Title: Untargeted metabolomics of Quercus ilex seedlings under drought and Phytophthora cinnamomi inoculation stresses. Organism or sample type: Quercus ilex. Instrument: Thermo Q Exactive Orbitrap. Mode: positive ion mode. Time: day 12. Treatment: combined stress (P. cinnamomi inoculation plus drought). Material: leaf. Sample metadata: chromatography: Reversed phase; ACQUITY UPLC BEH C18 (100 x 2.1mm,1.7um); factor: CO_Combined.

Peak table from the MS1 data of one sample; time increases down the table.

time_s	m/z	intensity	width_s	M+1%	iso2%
629	184.1693	1.6e6	3	-	-
629	299.2366	1.6e6	2	41	-
629	380.1869	1.5e6	2	-	-
629	198.1850	1.3e6	2	-	-
629	156.1379	1.3e6	2	-	-
629	311.2550	8.9e6	3	18	-
630	394.3520	3.6e6	3	23	-
630	829.5060	2.5e6	2	56	15
630	350.3257	2.2e6	3	22	-
630	280.6545	2.3e6	2	30	-
630	544.3364	2.2e6	2	29	-
630	351.2497	1.8e6	4	19	-
630	377.3254	1.8e6	3	26	-
630	619.4381	1.7e6	5	35	-
630	151.0961	1.3e6	3	-	-
631	487.3596	1.1e7	3	30	4
631	125.9860	9.5e6	50	-	-
631	103.0064	7.7e6	97	-	-
631	531.3858	5.4e6	3	28	-
631	575.4119	3.2e6	4	35	-
631	522.3545	3.1e6	2	30	-
631	482.4042	2.9e6	4	25	-
631	90.9764	9.4e6	4	-	-
631	277.2133	3.0e6	2	16	-
631	438.3781	2.6e6	4	24	-
631	526.4304	2.3e6	4	31	-
631	104.1067	7.9e6	3	6	-
631	326.2451	1.8e6	2	25	-
632	501.3542	4.3e6	3	-	-
632	497.3593	4.1e6	2	30	-
632	496.3387	3.9e6	2	-	-
632	518.3207	2.5e6	2	26	-
632	267.6466	1.9e6	2	27	-
632	377.2655	6.8e6	2	23	-
632	349.2706	3.4e6	2	22	-
633	352.2153	3.1e6	2	21	-
633	604.5264	2.5e6	2	36	-
633	616.5266	1.9e6	2	43	-
633	325.2345	1.6e6	3	-	-
633	306.2190	1.6e6	3	-	-
633	399.2410	8.2e6	2	23	-
633	353.2446	7.8e6	3	21	-
633	439.3563	7.0e6	2	30	-
633	315.2889	5.4e6	2	21	-
633	405.2580	5.2e6	2	19	-
633	265.2522	4.2e6	2	21	-
633	651.5523	2.6e6	2	36	-
633	360.3466	1.8e6	2	24	-
633	346.3310	1.5e6	2	24	-
633	332.3152	1.5e6	2	-	-
633	247.2415	1.4e6	2	-	-
633	615.4221	1.5e6	3	46	-
633	502.3576	1.4e6	3	-	-
634	441.3720	1.0e7	2	35	6
634	423.3612	3.0e6	2	28	-
634	541.3338	3.0e6	2	29	37
635	337.3067	9.0e6	2	19	-
635	467.3488	1.8e6	2	35	-
635	515.3181	2.1e6	2	30	-
635	339.2500	2.3e6	2	26	-
636	317.1783	1.1e7	2	20	-
636	323.1952	6.8e6	2	18	-
636	301.2135	2.6e6	2	-	-
636	301.2008	2.2e6	2	29	-
636	363.1836	1.7e6	2	29	-
636	256.2630	8.2e6	2	17	-
636	104.1067	5.2e6	2	-	-
636	522.3546	2.1e6	2	29	-
636	544.3365	1.5e6	2	28	-
636	393.2394	1.5e6	2	-	-
636	280.6545	1.4e6	2	33	-
637	90.9764	1.1e7	6	-	-
637	501.3542	1.5e6	2	28	-
637	497.3594	3.9e6	3	33	-
638	322.2712	2.0e6	2	19	-
638	328.2606	6.7e6	4	23	-
638	306.2786	1.8e6	2	-	-
638	162.9913	2.1e6	33	-	-
638	305.2447	1.4e6	6	24	-
639	439.3563	9.2e6	2	29	-
639	479.3488	7.2e6	7	31	-
639	191.1790	2.5e6	4	17	-
639	541.3348	2.0e6	2	34	-
639	457.3667	1.4e6	4	33	-
639	90.9764	1.1e7	3	-	-
639	207.1740	3.6e6	3	18	-
639	217.1947	1.3e6	3	-	-
640	533.5009	1.1e7	2	32	7
640	340.2154	7.1e6	2	17	-
640	294.2190	4.7e6	2	20	-
640	511.5189	1.4e6	1	42	-
640	335.2550	2.1e6	3	25	-
640	736.6206	1.6e6	2	48	-
641	423.3614	9.7e6	2	32	-
641	543.3348	8.7e6	2	35	7
641	549.3519	2.1e6	2	30	-
641	497.3387	2.0e6	3	38	-
641	458.3982	2.0e6	2	32	-
641	177.1634	1.5e6	2	-	-
641	939.7396	1.4e6	2	67	-
